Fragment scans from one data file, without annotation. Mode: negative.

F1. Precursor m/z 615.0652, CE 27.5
masses: [79.956, 96.959, 149.023, 164.047, 223.061, 269.045]
heights: [25, 999, 28, 28, 57, 37]

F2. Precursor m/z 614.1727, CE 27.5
masses: [59.012, 61.987, 71.013, 75.007, 85.028, 95.013, 108.020, 113.023, 125.023, 134.036, 137.023, 152.011, 167.034, 168.005, 183.101, 193.050, 285.041]
heights: [72, 999, 51, 20, 33, 24, 24, 26, 42, 21, 23, 20, 29, 31, 23, 29, 21]

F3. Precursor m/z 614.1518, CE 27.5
masses: [96.959, 133.028, 149.023, 151.003, 175.039, 223.061, 284.032, 285.040, 286.044, 447.093, 614.151]
heights: [47, 46, 33, 37, 25, 29, 106, 999, 73, 111, 313]

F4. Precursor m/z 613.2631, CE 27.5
masses: [59.012, 71.013, 85.028, 101.023, 171.101, 197.118, 199.097, 207.102, 209.118, 210.121, 223.134, 225.113, 227.128, 253.092, 269.046, 435.187, 461.202, 613.266]
heights: [604, 416, 141, 390, 999, 483, 392, 637, 842, 196, 474, 486, 206, 557, 215, 289, 192, 237]

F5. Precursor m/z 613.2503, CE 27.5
masses: [59.013, 87.008, 613.254]
heights: [37, 999, 20]

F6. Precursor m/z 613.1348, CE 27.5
masses: [59.012, 71.012, 121.028, 171.102, 223.134, 267.029, 284.033, 295.025, 299.057, 325.071, 367.175, 449.052, 464.074, 465.080, 539.096, 553.113, 554.120, 613.134]
heights: [446, 153, 347, 178, 169, 156, 133, 353, 145, 364, 139, 255, 999, 152, 175, 167, 138, 321]

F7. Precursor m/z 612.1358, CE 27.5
masses: [59.012, 133.028, 149.023, 151.003, 160.039, 164.034, 175.039, 190.027, 205.050, 223.061, 284.033, 285.040, 286.044, 447.093, 612.134]
heights: [22, 50, 30, 43, 98, 34, 24, 26, 21, 24, 100, 999, 62, 66, 227]

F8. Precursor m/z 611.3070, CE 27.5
masses: [57.033, 59.012, 71.013, 85.028, 89.023, 101.023, 113.023, 151.075, 161.044, 165.128, 183.138, 203.107, 209.118, 221.118, 227.128, 269.138, 593.296, 611.309]
heights: [86, 240, 197, 114, 78, 95, 177, 81, 71, 390, 999, 204, 90, 251, 810, 81, 148, 625]

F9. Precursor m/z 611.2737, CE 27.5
masses: [59.012, 71.012, 78.958, 79.018, 79.956, 96.959, 96.968, 98.024, 118.965, 149.060, 193.050, 253.123, 277.217, 291.040, 297.113, 298.116, 313.107, 351.061]
heights: [53, 43, 166, 41, 30, 999, 261, 35, 30, 32, 29, 59, 153, 34, 539, 44, 81, 73]

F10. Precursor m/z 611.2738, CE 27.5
masses: [59.012, 71.012, 78.958, 79.956, 96.959, 96.968, 98.024, 98.905, 118.965, 189.007, 253.093, 277.217, 291.040, 333.051, 351.061, 551.256]
heights: [22, 29, 274, 33, 999, 465, 38, 22, 25, 24, 23, 112, 38, 23, 109, 29]

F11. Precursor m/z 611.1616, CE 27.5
masses: [57.033, 107.013, 125.023, 149.023, 151.003, 153.018, 163.003, 175.039, 177.019, 178.998, 199.039, 217.050, 241.050, 275.056, 285.040, 303.051, 304.053, 611.160]
heights: [85, 82, 813, 120, 263, 237, 72, 135, 196, 110, 61, 74, 64, 104, 739, 999, 76, 228]

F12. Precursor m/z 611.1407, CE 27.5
masses: [59.013, 61.987, 65.002, 83.013, 88.987, 107.013, 125.023, 135.044, 136.048, 151.003, 152.006, 161.023, 169.014, 177.019, 287.056, 288.060, 323.077, 611.139]
heights: [34, 27, 121, 61, 27, 197, 85, 689, 28, 999, 36, 83, 31, 31, 702, 43, 29, 225]

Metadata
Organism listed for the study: Wisteria sinensis
MS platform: Q Exactive
Study: Reference metabolome of Wisteria sinensis, several tissues, redundant spectra removed
